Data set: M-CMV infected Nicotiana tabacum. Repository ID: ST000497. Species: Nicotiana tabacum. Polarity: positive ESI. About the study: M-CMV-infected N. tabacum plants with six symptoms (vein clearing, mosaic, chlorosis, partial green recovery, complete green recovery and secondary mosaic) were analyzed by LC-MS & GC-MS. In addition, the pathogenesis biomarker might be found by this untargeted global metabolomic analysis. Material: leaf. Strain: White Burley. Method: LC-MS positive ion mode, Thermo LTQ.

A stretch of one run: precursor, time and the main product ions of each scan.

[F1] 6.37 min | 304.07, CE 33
286.85/100
199.10/20
285.62/5
270.76/5

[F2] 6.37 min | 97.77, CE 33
97.89/100
69.02/1
69.89/1

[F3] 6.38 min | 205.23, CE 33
186.96/100
185.95/52
170.14/30
168.99/9
148.98/7
187.95/7

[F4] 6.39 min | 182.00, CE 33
149.88/100
133.93/54
167.66/26
132.97/26
135.05/21
149.02/9
163.03/7
163.98/6

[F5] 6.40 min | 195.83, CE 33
163.89/100
181.66/5

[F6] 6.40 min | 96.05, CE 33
96.00/100
67.00/1
67.99/1

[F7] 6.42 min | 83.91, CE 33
83.85/100

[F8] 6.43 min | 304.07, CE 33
286.87/100
199.12/18

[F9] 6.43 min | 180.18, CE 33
163.04/100
133.92/79
132.99/76
135.00/21
131.91/12
147.99/12
161.91/11
160.93/9
151.13/5
146.99/4

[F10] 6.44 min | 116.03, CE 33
83.81/100
115.93/82
96.91/10

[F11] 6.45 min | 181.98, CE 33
134.06/100
149.87/61
133.09/48
135.02/41
167.77/15
149.00/13
163.06/11
164.09/10
136.12/6
165.06/4

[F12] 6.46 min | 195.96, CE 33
163.76/100
181.75/5

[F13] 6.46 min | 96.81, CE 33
96.81/100
95.96/63

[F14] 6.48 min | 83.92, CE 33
83.88/100

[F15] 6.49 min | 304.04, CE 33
286.86/100
199.07/20

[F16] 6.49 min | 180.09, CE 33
163.10/100
133.91/91
132.95/86
135.01/22
162.19/21
132.02/18
161.02/9
148.06/6
151.12/6

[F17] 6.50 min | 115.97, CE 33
83.87/100
115.94/85
96.90/11
83.03/5
86.93/5

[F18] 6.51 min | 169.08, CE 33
141.03/100
151.05/33
152.03/14
150.01/12
140.08/12
121.99/11
136.93/10
123.05/6

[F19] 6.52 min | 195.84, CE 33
163.80/100
181.78/5

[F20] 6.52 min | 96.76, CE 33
96.98/100
95.85/50

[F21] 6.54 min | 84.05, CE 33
83.91/100

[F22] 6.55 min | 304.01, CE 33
286.85/100
199.00/21
286.06/18

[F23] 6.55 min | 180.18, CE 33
134.06/100
162.99/84
133.01/84
135.04/23
131.94/11
162.07/10
160.96/7
147.99/5
150.95/4

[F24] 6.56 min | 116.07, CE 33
83.90/100
115.96/75
96.87/11

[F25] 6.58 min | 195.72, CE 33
163.82/100
162.85/6
181.74/6

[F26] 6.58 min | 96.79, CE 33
96.80/100
68.03/1
68.93/1

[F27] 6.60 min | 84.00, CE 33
83.79/100

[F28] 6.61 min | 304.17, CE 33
286.86/100
199.08/19
286.14/16

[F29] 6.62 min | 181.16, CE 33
134.04/100
133.00/65
162.94/32
135.02/26
148.88/9
161.95/5
131.95/4
164.10/4

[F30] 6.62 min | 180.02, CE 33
163.03/100
133.09/94
134.04/72
132.06/30
162.09/18
134.96/17
160.98/12
146.93/7
151.01/7
147.94/4

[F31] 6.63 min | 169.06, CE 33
141.08/100
151.09/35
149.98/12
140.19/12
151.96/11
136.94/7
123.08/6
121.91/6

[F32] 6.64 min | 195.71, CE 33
163.82/100
181.88/4

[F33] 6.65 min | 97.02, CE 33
96.89/100
54.97/1
68.92/1

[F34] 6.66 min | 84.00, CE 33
83.90/100
82.97/2

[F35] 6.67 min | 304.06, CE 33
286.79/100
199.09/17

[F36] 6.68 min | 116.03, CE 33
83.80/100
115.95/84
96.86/13
86.75/4

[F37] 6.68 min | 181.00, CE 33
133.99/100
133.01/65
162.95/35
134.94/21
162.07/7
149.07/7
131.93/5

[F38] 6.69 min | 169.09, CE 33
141.08/100
151.01/32
140.16/12
151.91/12
149.88/11
121.87/8
137.00/7
123.03/7

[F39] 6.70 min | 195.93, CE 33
163.91/100
162.94/5

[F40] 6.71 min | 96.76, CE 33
96.83/100
89.98/1
77.91/1
55.02/1
